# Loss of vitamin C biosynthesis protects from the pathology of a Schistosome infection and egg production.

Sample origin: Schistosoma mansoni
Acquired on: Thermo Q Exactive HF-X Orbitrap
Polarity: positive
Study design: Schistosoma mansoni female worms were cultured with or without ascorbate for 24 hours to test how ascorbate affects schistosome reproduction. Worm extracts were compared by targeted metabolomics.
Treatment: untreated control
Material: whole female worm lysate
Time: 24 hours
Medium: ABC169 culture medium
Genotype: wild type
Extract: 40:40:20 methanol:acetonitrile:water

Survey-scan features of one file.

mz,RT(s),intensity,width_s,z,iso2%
171.112,354,1.4e6,12,-,-
95.060,354,1.3e6,27,-,-
146.117,354,7.4e5,9,-,-
810.598,354,6.1e5,18,-,-
472.174,354,4.7e5,7,-,-
362.083,354,4.4e5,15,-,-
128.070,354,4.4e5,16,-,-
239.093,354,3.6e5,6,-,-
715.062,354,3.1e5,14,-,-
144.065,354,2.5e5,7,-,-
537.141,354,2.2e5,7,-,-
250.050,355,2.5e6,6,-,-
104.070,355,1.7e6,9,-,-
122.081,355,1.5e6,9,-,-
234.076,355,9.4e5,22,-,-
170.092,355,7.3e5,6,-,-
204.134,355,6.8e5,12,-,-
243.109,355,6.4e5,6,-,-
760.582,355,5.5e5,8,-,-
190.012,355,5.2e5,5,-,-
247.128,355,5.1e5,8,-,-
159.112,355,4.2e5,8,-,-
713.065,355,4.2e5,16,-,-
521.166,355,3.3e5,14,-,-
90.091,355,3.2e5,14,-,-
315.017,355,2.9e5,11,-,-
204.086,355,2.8e5,10,-,-
194.117,355,1.5e5,8,-,-
322.186,356,5.4e5,9,-,-
711.068,356,4.6e5,14,-,-
194.084,356,4.0e5,17,-,-
115.086,356,2.7e5,8,-,-
119.083,358,1.0e6,8,-,-
133.105,358,6.2e5,14,-,-
808.581,358,5.1e5,14,-,-
783.571,358,3.3e5,15,-,-
124.087,360,4.9e5,10,-,-
717.059,360,2.4e5,11,-,-
782.567,362,1.1e6,14,-,-
194.047,362,5.6e5,10,-,-
328.160,362,4.3e5,15,-,-
429.087,362,3.0e5,12,-,-
152.047,362,2.5e5,15,-,-
231.133,363,1.6e6,15,-,-
129.102,363,7.0e5,7,-,-
271.142,363,6.2e5,24,-,-
115.727,363,5.0e5,10,-,-
166.053,364,3.8e5,11,-,-
112.087,365,1.0e6,14,-,-
114.091,365,7.8e5,27,-,-
194.048,365,5.5e5,7,-,-
309.126,366,1.2e6,14,-,-
130.086,366,1.1e6,10,-,-
74.060,366,7.6e5,20,-,-
102.091,366,3.1e5,10,-,-
118.083,368,1.4e6,11,-,-
375.097,368,8.9e5,12,-,-
99.055,370,6.2e5,8,-,-
138.052,371,6.6e5,18,-,-
126.055,371,5.3e5,7,-,-
310.129,371,3.8e5,14,-,-
89.507,371,2.9e5,9,-,-
157.097,372,2.3e6,16,-,-
115.046,372,8.6e5,8,-,-
117.109,372,8.6e5,17,-,-
98.060,372,6.6e5,12,-,-
159.112,372,3.5e5,7,-,-
171.112,373,8.6e5,6,-,-
322.054,373,6.7e5,11,-,-
288.202,374,1.4e6,11,-,-
115.727,374,8.6e5,14,-,-
116.415,374,8.0e5,12,-,-
384.143,376,6.6e5,8,-,-
77.868,376,4.3e5,19,-,-
283.069,377,1.7e6,27,-,-
77.879,377,4.4e5,12,-,-
115.742,378,1.7e6,10,-,-
116.401,378,1.5e6,12,-,-
225.385,378,1.4e6,5,-,-
299.043,378,1.3e6,40,-,-
80.049,378,1.3e6,22,-,-
160.034,378,1.0e6,16,-,-
152.056,378,9.9e5,11,-,-
213.098,378,7.6e5,19,-,-
371.100,378,7.4e5,8,-,-
284.098,378,5.7e5,11,-,-
77.823,378,5.3e5,24,-,-
115.045,379,1.3e6,6,-,-
368.165,379,1.3e6,6,-,-
130.132,379,1.2e6,8,-,-
117.109,379,1.2e6,7,-,-
244.190,379,6.5e5,5,-,-
300.471,379,5.0e5,17,-,-
98.096,379,4.3e5,9,-,-
149.023,379,4.3e5,10,-,-
118.088,380,2.0e6,5,-,-
128.070,380,1.0e6,34,-,-
114.091,380,6.3e5,11,-,-
194.117,380,5.7e5,17,-,-
239.176,381,1.3e6,12,-,-
102.055,381,4.2e5,7,-,-
134.117,382,2.3e6,11,-,-
282.118,382,1.4e6,10,-,-
225.387,382,9.1e5,17,-,-
89.512,382,2.0e5,11,-,-
114.055,383,1.2e6,14,-,-
184.169,383,9.4e5,8,-,-
445.118,383,6.8e5,24,-,-
454.300,385,9.6e5,17,-,-
199.180,385,7.2e5,9,-,-
260.196,385,6.6e5,16,-,-
737.283,386,2.3e6,10,1,-
241.154,386,1.9e6,12,-,-
521.166,386,8.9e5,19,1,-
240.102,386,8.2e5,23,-,-
753.250,386,7.0e5,9,-,-
263.083,386,6.5e5,15,-,-
84.081,386,4.3e5,14,-,-
130.086,386,2.6e5,12,-,-
515.158,387,2.5e6,12,1,23
178.122,387,2.0e6,7,-,-
262.090,387,1.3e6,16,-,-
240.105,387,1.3e6,10,-,-
102.127,387,8.8e5,5,-,-
302.113,387,8.0e5,14,-,-
975.379,387,5.3e5,8,-,-
185.164,387,4.1e5,9,-,-
123.116,387,3.8e5,8,-,-
797.219,387,3.7e5,7,-,-
240.082,387,3.3e5,5,-,-
715.300,387,3.0e5,5,-,-
238.135,387,2.7e5,7,-,-
472.174,387,2.6e5,12,-,-
239.039,388,1.4e6,6,-,-
120.081,388,4.2e5,15,-,-
194.128,388,2.5e5,6,-,-
759.264,389,8.0e5,15,-,-
229.154,389,5.7e5,10,-,-
537.141,389,5.4e5,14,-,-
162.129,389,5.4e5,5,-,-
356.220,389,4.2e5,6,-,-
76.039,389,1.6e5,11,-,-
113.107,390,1.5e6,10,-,-
115.123,390,5.0e5,5,-,-
781.246,390,4.9e5,11,-,-
307.121,390,4.5e5,5,-,-
420.178,390,3.8e5,7,-,-
277.070,390,3.7e5,14,-,-
306.158,390,3.2e5,10,-,-
222.054,391,9.4e5,15,-,-
318.078,391,8.4e5,5,-,-
154.005,391,8.3e5,5,-,-
206.077,391,7.8e5,19,-,-
499.172,391,7.5e5,14,-,-
515.148,391,3.7e5,9,-,-
543.149,391,3.6e5,11,-,-
302.101,391,3.0e5,8,-,-
521.155,391,2.5e5,8,-,-
239.100,393,1.6e6,11,-,-
123.044,393,1.1e6,11,-,-
559.123,393,4.3e5,11,-,-
199.039,393,2.6e5,20,-,-
124.024,393,1.9e5,18,-,-
335.010,393,9.3e4,7,-,-
309.137,394,2.6e6,6,1,-
188.074,394,2.3e6,7,-,-
170.128,394,1.7e6,6,-,-
170.063,394,8.9e5,8,-,-
111.091,394,4.1e5,6,-,-
140.068,394,1.5e5,7,-,-
97.076,395,6.8e5,16,-,-
162.108,395,3.6e5,6,-,-
105.042,395,3.5e5,20,-,-
118.064,395,2.4e5,13,-,-
222.004,395,2.0e5,13,-,-
122.071,395,2.0e5,10,-,-
156.042,395,8.6e4,15,-,-
179.131,395,7.6e4,8,-,-
140.002,396,7.6e5,3,-,-
199.001,396,3.6e5,11,-,-
252.171,396,1.8e5,6,-,-
698.254,396,1.2e5,13,-,-
112.112,396,1.2e5,7,-,-
263.060,396,1.2e5,9,-,-
260.052,396,1.1e5,9,-,-
185.021,396,8.0e4,16,-,-
163.968,396,7.6e4,11,-,-
124.058,396,6.0e4,9,-,-
204.994,397,9.2e5,15,-,-
150.058,397,8.7e5,30,-,-
167.048,397,4.8e5,22,-,-
183.061,397,3.7e5,15,-,-
102.091,397,3.3e5,17,-,-
118.084,397,3.0e5,9,-,-
113.071,397,1.5e5,10,-,-
136.021,397,1.5e5,22,-,-
224.127,397,1.3e5,19,-,-
112.978,397,1.0e5,7,-,-
104.992,398,8.4e5,11,-,-
203.052,398,2.1e5,8,-,-
